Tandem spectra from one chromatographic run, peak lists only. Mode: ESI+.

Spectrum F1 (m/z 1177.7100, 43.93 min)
large [over 33%] | 885.730	886.723
medium [8 to 33%] | 884.795
small [up to 8%] | 887.754	1133.893	1159.929

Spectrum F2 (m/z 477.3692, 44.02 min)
large [over 33%] | 459.302	460.333
medium [8 to 33%] | 207.141	208.087	403.310	419.377	420.298	421.388	441.467	442.416
small [up to 8%] | 315.183	370.198	417.401	468.854

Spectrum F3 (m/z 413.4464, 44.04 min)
large [over 33%] | 301.141
medium [8 to 33%] | 171.005	189.016	302.145
small [up to 8%] | 95.085	101.060	105.034	111.045	129.055	176.215	257.203	327.338	395.315	395.405

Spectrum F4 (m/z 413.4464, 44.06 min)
large [over 33%] | 301.205	395.420
medium [8 to 33%] | 255.233	257.273	269.319	283.254	302.218	313.171	321.372	335.223	353.332	370.334	396.421
small [up to 8%] | 325.255

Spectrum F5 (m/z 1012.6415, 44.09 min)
large [over 33%] | 789.680	885.739	994.768
medium [8 to 33%] | 437.228	790.511	832.677	834.609	868.681	877.574	884.821	927.314	952.770	953.902	978.586

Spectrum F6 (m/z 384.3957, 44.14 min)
large [over 33%] | 323.300	366.392	384.396
medium [8 to 33%] | 324.228	367.374
small [up to 8%] | 235.097	299.223	300.272	307.169	310.233	337.088	338.346	339.693	348.331

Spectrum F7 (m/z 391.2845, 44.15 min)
large [over 33%] | 148.959	279.106
medium [8 to 33%] | 113.074	166.974	261.040	373.266
small [up to 8%] | 251.019	259.757	277.302	279.868	347.290	374.045	391.285

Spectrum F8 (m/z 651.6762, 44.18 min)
large [over 33%] | 184.074
medium [8 to 33%] | 185.077	539.257
small [up to 8%] | 95.086	108.901	125.000	186.078	263.746	326.342	389.142	483.187	497.005	595.318

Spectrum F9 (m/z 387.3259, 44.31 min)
large [over 33%] | 201.177
medium [8 to 33%] | 173.105	217.243	219.161	243.250	331.247	352.363	369.384	370.344
small [up to 8%] | 183.083	257.324	325.329	329.352	351.347

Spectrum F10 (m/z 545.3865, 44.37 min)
large [over 33%] | 527.532	528.439
medium [8 to 33%] | 471.351	485.588	486.518	487.460	509.712	526.862
small [up to 8%] | 413.393	456.524	457.543	467.266	482.831	489.321

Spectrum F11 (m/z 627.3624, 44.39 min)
large [over 33%] | 429.303	505.326
medium [8 to 33%] | 221.118	325.221	609.539
small [up to 8%] | 167.156	193.097	233.182	297.296	309.226	311.113	323.194	549.280	569.580

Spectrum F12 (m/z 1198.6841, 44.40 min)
large [over 33%] | 336.067	337.070	886.614
medium [8 to 33%] | 338.071	885.611	1181.686
small [up to 8%] | 106.898	132.988	226.069	724.559	868.602	884.602	1151.578	1151.782

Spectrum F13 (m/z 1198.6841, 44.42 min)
large [over 33%] | 1181.842
medium [8 to 33%] | 885.778	886.711
small [up to 8%] | 336.131	337.152	884.889	887.459	908.982	1182.886

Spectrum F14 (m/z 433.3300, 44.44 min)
large [over 33%] | 98.984
medium [8 to 33%] | 149.024	208.954	210.950	377.214
small [up to 8%] | 97.866	103.855	122.068	190.980	248.099	347.183

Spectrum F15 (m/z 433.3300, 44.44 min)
large [over 33%] | 85.083	127.151	141.073	275.084	289.174	293.294	307.262	320.959	322.971	415.359
medium [8 to 33%] | 345.246	376.363	377.355	416.415

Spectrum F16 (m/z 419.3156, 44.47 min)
large [over 33%] | 127.095	275.059
medium [8 to 33%] | 85.082	148.970	293.128
small [up to 8%] | 71.084	261.161	275.723	297.104	401.318

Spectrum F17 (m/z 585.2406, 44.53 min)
large [over 33%] | 567.648	568.317
medium [8 to 33%] | 211.163	339.988	371.311	566.499
small [up to 8%] | 284.351	328.303	497.363	524.792	525.493	526.583	529.339	549.545

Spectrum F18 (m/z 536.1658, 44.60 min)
large [over 33%] | 149.045	281.052	299.062	415.037
medium [8 to 33%] | 167.056	221.085	223.064	344.977	359.029
small [up to 8%] | 225.043	239.095	326.967	341.019	476.871

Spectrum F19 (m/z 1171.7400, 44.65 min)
large [over 33%] | 395.285	555.734	606.609	633.991	651.763	733.634	801.505	849.523	858.611	935.973	1001.961	1078.140	1106.125	1128.062

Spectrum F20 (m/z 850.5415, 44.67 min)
large [over 33%] | 401.378	728.503	763.611	765.620
medium [8 to 33%] | 402.248	521.235	566.394	608.581	609.784	610.556	730.584	790.694	792.681	832.576

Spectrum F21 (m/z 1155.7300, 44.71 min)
large [over 33%] | 1155.726
medium [8 to 33%] | 872.535	891.329	935.925	958.455	993.518	1035.705	1041.870	1124.287	1125.833	1137.916
small [up to 8%] | 591.145	807.621	816.455

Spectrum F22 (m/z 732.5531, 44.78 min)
large [over 33%] | 184.031
medium [8 to 33%] | 547.464	673.542	714.599	715.655
small [up to 8%] | 185.035	492.399	495.414	591.703	671.181	672.454	674.644	689.250	713.842

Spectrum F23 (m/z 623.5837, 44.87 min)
large [over 33%] | 286.169	547.564
medium [8 to 33%] | 605.504
small [up to 8%] | 228.142	337.399	475.476	491.394	500.578	535.490	563.471	565.398	567.355	587.268	606.509

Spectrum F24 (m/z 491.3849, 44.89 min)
large [over 33%] | 385.419	403.106	415.412	431.393	433.520	434.487	435.495	455.459	472.864	474.464	482.996
medium [8 to 33%] | 319.388	417.512	447.406

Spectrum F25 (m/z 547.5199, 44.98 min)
large [over 33%] | 210.173	530.552
medium [8 to 33%] | 227.179	313.270	529.509
small [up to 8%] | 209.186	217.130	235.194	239.272	291.252	512.571	513.552	531.418

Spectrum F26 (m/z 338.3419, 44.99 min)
large [over 33%] | 303.373	321.376
medium [8 to 33%] | 320.386
small [up to 8%] | 95.132	123.093	151.177	170.188	198.173	212.265	240.295	254.288	265.334	282.348	322.195

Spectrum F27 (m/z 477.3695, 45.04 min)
large [over 33%] | 459.421	460.301
medium [8 to 33%] | 221.165	403.348	417.274	419.473	421.290	441.438
small [up to 8%] | 211.142	323.342	404.246	433.396	461.316	469.129

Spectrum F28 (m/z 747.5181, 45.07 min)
large [over 33%] | 184.074
medium [8 to 33%] | 185.077
small [up to 8%] | 117.071	124.938	125.000	142.949	155.010	463.220	465.237

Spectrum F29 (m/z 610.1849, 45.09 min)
large [over 33%] | 355.071	371.048
medium [8 to 33%] | 149.045	221.085	239.095	281.052	285.010	299.062	372.051	400.986	415.037	418.996
small [up to 8%] | 167.056	344.978

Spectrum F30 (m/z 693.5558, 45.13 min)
large [over 33%] | 184.041
medium [8 to 33%] | 635.494	637.376	675.600
small [up to 8%] | 185.113	552.808	562.788	578.684	633.471	634.584	638.518	657.841	665.561	676.553

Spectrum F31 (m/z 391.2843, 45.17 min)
large [over 33%] | 148.945	279.130
medium [8 to 33%] | 71.095	113.051	166.947	261.200	373.427
small [up to 8%] | 109.099	251.104	277.921	280.042	333.337	335.149	363.202

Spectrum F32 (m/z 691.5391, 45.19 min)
large [over 33%] | 184.096
medium [8 to 33%] | 673.619
small [up to 8%] | 413.356	632.658	635.521	655.391	674.649

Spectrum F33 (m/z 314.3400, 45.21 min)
large [over 33%] | 296.303
small [up to 8%] | 268.331	297.222

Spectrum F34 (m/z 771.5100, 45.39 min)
large [over 33%] | 431.248	432.235	433.242	459.307	460.287	461.278	599.629	753.544
medium [8 to 33%] | 673.589	735.616
small [up to 8%] | 679.591	697.508	712.570	715.538

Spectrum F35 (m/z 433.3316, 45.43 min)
large [over 33%] | 127.033	141.072	275.141	289.136	293.189	307.246
medium [8 to 33%] | 99.074	320.887	322.941	415.413
small [up to 8%] | 149.051	167.106	363.412	416.408

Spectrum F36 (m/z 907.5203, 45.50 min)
large [over 33%] | 847.681	889.560
medium [8 to 33%] | 342.276	429.124	430.088	569.185	647.596	788.877	791.715	822.775	848.678	849.562	871.491	890.449

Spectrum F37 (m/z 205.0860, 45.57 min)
large [over 33%] | 135.107	149.099	188.212
medium [8 to 33%] | 109.133	130.148	145.190	163.143	167.214
small [up to 8%] | 107.125	143.184	156.822	159.113	177.018	200.126

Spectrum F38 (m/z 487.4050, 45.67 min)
large [over 33%] | 431.311
medium [8 to 33%] | 469.356	470.330
small [up to 8%] | 356.355	370.414	375.274	429.343	430.470	468.472	471.488

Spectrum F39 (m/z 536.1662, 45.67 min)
large [over 33%] | 149.045	281.052	299.062	415.037
medium [8 to 33%] | 167.056	221.085	223.064	344.977	359.029
small [up to 8%] | 225.043	239.096	326.966	341.018	503.109

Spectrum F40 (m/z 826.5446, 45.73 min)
large [over 33%] | 461.195	473.313	641.672	739.478	741.550	767.408	808.638
medium [8 to 33%] | 184.086	485.171	643.427	684.481	725.785	768.359	809.700

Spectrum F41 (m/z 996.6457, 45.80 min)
large [over 33%] | 978.719
medium [8 to 33%] | 492.585	667.036	677.635	791.661	792.718	808.425	816.783	873.578	877.533	911.635	948.690	953.582	961.033

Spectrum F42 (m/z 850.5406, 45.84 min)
large [over 33%] | 401.234	402.231	728.545	763.639	791.699	792.614	832.570
medium [8 to 33%] | 193.214	399.180	566.287	608.430	610.413	727.672	833.479

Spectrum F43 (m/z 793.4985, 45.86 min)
large [over 33%] | 429.171	455.247	457.196	459.248	485.277	775.567
medium [8 to 33%] | 431.304	483.268
small [up to 8%] | 309.275	331.252	339.313	435.252	608.599	759.724

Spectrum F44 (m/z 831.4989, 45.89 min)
large [over 33%] | 282.964	549.538	571.518
small [up to 8%] | 184.001	202.971	265.000	283.824	589.564	603.325	646.624	757.492	813.608

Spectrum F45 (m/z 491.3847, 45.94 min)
large [over 33%] | 473.413
medium [8 to 33%] | 403.382	431.373	433.399	445.511	447.313	455.536	474.468	482.967
small [up to 8%] | 264.298	327.257	351.714	391.309	417.389

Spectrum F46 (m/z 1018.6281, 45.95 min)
large [over 33%] | 856.706	857.692

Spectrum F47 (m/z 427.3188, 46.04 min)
large [over 33%] | 307.245	427.324
medium [8 to 33%] | 142.955	217.107	269.156	315.197	409.357
small [up to 8%] | 129.052	185.067	287.323	297.312	353.274	367.351	371.349

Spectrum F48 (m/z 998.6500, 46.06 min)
large [over 33%] | 940.856	980.779
medium [8 to 33%] | 492.572	539.893	719.946	726.885	817.701	836.841	853.667	866.619	870.500	878.598	913.497	981.680

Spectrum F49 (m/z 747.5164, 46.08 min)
large [over 33%] | 184.074
medium [8 to 33%] | 185.077
small [up to 8%] | 111.949	125.000	138.845	276.217	279.027	311.257	339.292	351.911	380.121	463.220	573.356	656.107

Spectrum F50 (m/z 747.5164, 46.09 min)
large [over 33%] | 184.003	311.328	339.263	606.637	729.581	730.564
medium [8 to 33%] | 185.024	463.241	485.436	548.322	562.688	649.613	687.558	689.578

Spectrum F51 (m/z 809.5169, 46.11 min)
large [over 33%] | 750.725
medium [8 to 33%] | 445.240	453.258	471.243	473.261	483.352	499.180	501.265	626.644	735.452	749.684	791.665	792.463
small [up to 8%] | 475.382

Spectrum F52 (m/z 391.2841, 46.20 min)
large [over 33%] | 148.949	279.083
medium [8 to 33%] | 113.045	166.933	261.150
small [up to 8%] | 251.073	260.268	277.221	279.812	363.346	373.332	374.343

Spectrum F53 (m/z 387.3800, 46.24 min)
large [over 33%] | 267.271	369.358
medium [8 to 33%] | 249.269	331.172	370.154
small [up to 8%] | 123.140	151.178	201.122	217.196	255.290	283.266

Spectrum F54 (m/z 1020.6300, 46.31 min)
large [over 33%] | 857.732	858.689
medium [8 to 33%] | 859.776
small [up to 8%] | 856.731

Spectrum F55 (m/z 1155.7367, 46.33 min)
large [over 33%] | 754.729	758.041	793.140	796.399	871.771	891.874	899.108	929.674	1081.741	1093.989	1099.368	1124.161	1137.518	1139.149

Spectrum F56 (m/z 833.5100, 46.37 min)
large [over 33%] | 282.975	283.975	573.563
medium [8 to 33%] | 284.969	549.614	550.599	551.611	572.543	815.616
small [up to 8%] | 355.079	356.060	509.543	571.575	591.505

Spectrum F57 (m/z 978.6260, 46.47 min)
large [over 33%] | 264.269	265.273
medium [8 to 33%] | 252.269	282.280
small [up to 8%] | 97.029	127.039	228.233	236.238	237.241	253.273	283.283	476.484	477.487	493.483

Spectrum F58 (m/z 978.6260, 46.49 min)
large [over 33%] | 264.237	265.207	474.439	475.500	492.520	493.542	817.671
medium [8 to 33%] | 476.558	477.552	654.578	655.569	816.660
small [up to 8%] | 282.284	463.557

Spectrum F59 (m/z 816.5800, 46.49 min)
large [over 33%] | 184.074	264.269
medium [8 to 33%] | 185.077	252.269	282.280	474.468	476.484	492.478	631.567
small [up to 8%] | 186.079	236.237	267.046	462.469	550.491

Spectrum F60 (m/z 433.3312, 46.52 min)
large [over 33%] | 98.984	149.024
medium [8 to 33%] | 148.112	149.115	210.951	415.378
small [up to 8%] | 114.886	150.043	205.784	208.955	213.933	282.239	313.272	373.661

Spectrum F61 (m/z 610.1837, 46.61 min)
large [over 33%] | 355.070
medium [8 to 33%] | 149.045	221.085	239.095	281.052	285.010	299.062	400.985	415.037	418.996
small [up to 8%] | 167.056	225.043	344.977	489.055

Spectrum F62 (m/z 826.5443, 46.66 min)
large [over 33%] | 572.559	610.476	641.632	739.657	808.522	809.462
medium [8 to 33%] | 384.358	385.474	441.144	461.157	506.568	643.670	709.608	767.845

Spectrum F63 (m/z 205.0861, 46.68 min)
large [over 33%] | 135.178	149.140	187.196
medium [8 to 33%] | 111.003	123.150	164.126
small [up to 8%] | 93.130	128.077	129.116	136.102	159.126	163.168	169.154	194.951

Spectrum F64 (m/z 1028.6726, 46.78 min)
large [over 33%] | 542.511	704.670	866.737	1010.730
medium [8 to 33%] | 524.606	867.464	968.551	992.887
small [up to 8%] | 417.341	624.611	827.528	921.987	995.001	1011.527

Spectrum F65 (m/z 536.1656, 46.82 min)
large [over 33%] | 149.045	281.052	299.062	415.037
medium [8 to 33%] | 167.056	221.085	223.064	344.977	359.029
small [up to 8%] | 225.043	239.095	326.966	341.018	355.070

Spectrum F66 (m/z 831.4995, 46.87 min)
large [over 33%] | 282.974	549.521	571.507
small [up to 8%] | 265.036	283.769	481.344	575.325	589.554	813.621

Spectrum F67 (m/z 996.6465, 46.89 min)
large [over 33%] | 978.766
medium [8 to 33%] | 679.552	718.816	736.472	779.300	838.893	853.609	856.612	870.095	880.661	936.808	938.738	960.474	979.537

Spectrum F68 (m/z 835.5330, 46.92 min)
large [over 33%] | 473.329	499.318	748.630	776.690	817.614
medium [8 to 33%] | 475.506	479.217	481.404	497.377	553.498	575.698	747.702	761.630	775.639

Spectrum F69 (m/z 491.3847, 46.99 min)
large [over 33%] | 473.445
medium [8 to 33%] | 417.484	431.498	433.376	455.523	474.456
small [up to 8%] | 239.234	337.410	403.343	435.377	444.679	456.381	459.460	463.415

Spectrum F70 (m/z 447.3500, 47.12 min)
large [over 33%] | 141.056	289.158	307.165
medium [8 to 33%] | 85.050	99.017	149.052	389.396	429.368	430.313	431.120
small [up to 8%] | 132.063	166.995	315.353	411.388

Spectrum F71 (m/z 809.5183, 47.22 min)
large [over 33%] | 497.354	750.663	791.732
medium [8 to 33%] | 449.455	471.412	479.257	483.322	484.401	626.713	735.617	749.583	751.740	792.730
small [up to 8%] | 549.599

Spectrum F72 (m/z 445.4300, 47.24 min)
large [over 33%] | 132.139	387.376
medium [8 to 33%] | 314.342

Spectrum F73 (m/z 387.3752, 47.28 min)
large [over 33%] | 267.245
medium [8 to 33%] | 97.072	105.037	249.238	369.389
small [up to 8%] | 111.123	123.075	137.080	151.157

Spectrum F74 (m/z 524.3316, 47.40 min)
large [over 33%] | 268.157	429.286
medium [8 to 33%] | 117.100	167.084	207.100	221.120	233.120	300.358	311.150	325.175	505.615	507.458
small [up to 8%] | 235.113	351.318

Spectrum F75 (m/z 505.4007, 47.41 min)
large [over 33%] | 118.088	487.509
medium [8 to 33%] | 119.108	283.077	445.392	447.472	469.522	488.476	497.143
small [up to 8%] | 211.197	282.024	323.339	417.365	429.320

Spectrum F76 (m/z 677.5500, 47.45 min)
large [over 33%] | 184.022	185.029
medium [8 to 33%] | 186.020	659.594

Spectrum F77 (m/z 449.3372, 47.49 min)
large [over 33%] | 329.254	431.422
medium [8 to 33%] | 123.122	291.206	307.188	308.214	309.174	391.367	393.366	413.450	432.344
small [up to 8%] | 141.064	290.208	430.503

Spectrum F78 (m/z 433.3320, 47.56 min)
large [over 33%] | 127.118	141.075	275.082	289.087
medium [8 to 33%] | 99.057	148.993	293.219	307.249	320.970	322.914	415.381
small [up to 8%] | 289.748	387.341	416.393

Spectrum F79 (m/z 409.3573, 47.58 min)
large [over 33%] | 391.421
medium [8 to 33%] | 255.298	351.339	373.392	390.674	392.401
small [up to 8%] | 123.087	191.208	237.285	333.397	335.379	349.308	363.232

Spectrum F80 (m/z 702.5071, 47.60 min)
large [over 33%] | 184.015	314.333	315.316
medium [8 to 33%] | 316.393	684.602
small [up to 8%] | 364.307	456.472	492.471	503.404	642.554	643.596	667.548	672.617	685.668

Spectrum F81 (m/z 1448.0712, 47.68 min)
large [over 33%] | 296.122	645.887	1043.964	1132.240	1158.005	1308.091	1344.764	1347.763	1351.160	1403.084
medium [8 to 33%] | 860.800	898.359	1334.071	1407.909

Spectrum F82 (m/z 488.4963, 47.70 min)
large [over 33%] | 387.439
small [up to 8%] | 102.120	327.374	388.342	471.546

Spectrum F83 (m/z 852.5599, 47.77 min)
large [over 33%] | 184.137	286.991	312.359	458.285	515.110	642.696	650.093	667.479	750.493	816.490	820.692	822.693	834.621	835.614

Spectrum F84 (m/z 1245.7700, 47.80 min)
large [over 33%] | 679.635	682.948	881.027	886.356	909.921	931.959	954.855	1043.026	1185.800	1227.891	1228.882	1234.671
medium [8 to 33%] | 1025.064	1069.385

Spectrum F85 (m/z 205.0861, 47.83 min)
large [over 33%] | 149.073
medium [8 to 33%] | 95.110	107.026	109.110	122.940	130.162	146.091	161.138	163.173	176.032
small [up to 8%] | 103.132	135.113	164.164

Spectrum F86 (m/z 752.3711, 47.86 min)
large [over 33%] | 184.080	390.398	734.719	735.679
medium [8 to 33%] | 227.235	363.449	654.689	665.497	692.526	693.492	694.622	699.576	708.966	716.772

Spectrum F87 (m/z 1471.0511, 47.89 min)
large [over 33%] | 697.579	698.668	699.533
medium [8 to 33%] | 514.609	638.514	639.539	640.596
small [up to 8%] | 515.598	516.526	700.476	879.521	880.602	980.573	1117.972

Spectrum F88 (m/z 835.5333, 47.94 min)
large [over 33%] | 475.313	479.200	497.216	817.614
medium [8 to 33%] | 776.868
small [up to 8%] | 356.140	399.370	457.348	480.147	575.622	761.246	761.847	775.668	799.554

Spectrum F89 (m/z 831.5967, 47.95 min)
large [over 33%] | 184.074	283.019
medium [8 to 33%] | 549.488
small [up to 8%] | 113.155	232.281	265.007	328.325	623.173	675.336	726.000	740.948

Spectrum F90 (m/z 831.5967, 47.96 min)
large [over 33%] | 282.970	493.408	495.480	549.530	571.518	813.734
medium [8 to 33%] | 183.974	575.342	589.603	646.705	771.671	831.586
small [up to 8%] | 577.003	737.615

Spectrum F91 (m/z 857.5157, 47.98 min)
large [over 33%] | 282.983	575.573	597.552
small [up to 8%] | 203.038	264.963	283.830	601.377	603.358	615.558	839.680

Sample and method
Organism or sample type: Homo sapiens
MS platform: LTQ Orbitrap Velos
Sample: extract: MPLEx chloroform/methanol, lipid phase; method: lipidomics, positive mode, LC-MS/MS, LTQ Orbitrap Velos; material: primary human airway epithelial cells; time: 48 h; treatment: icMERS-CoV infection
Study: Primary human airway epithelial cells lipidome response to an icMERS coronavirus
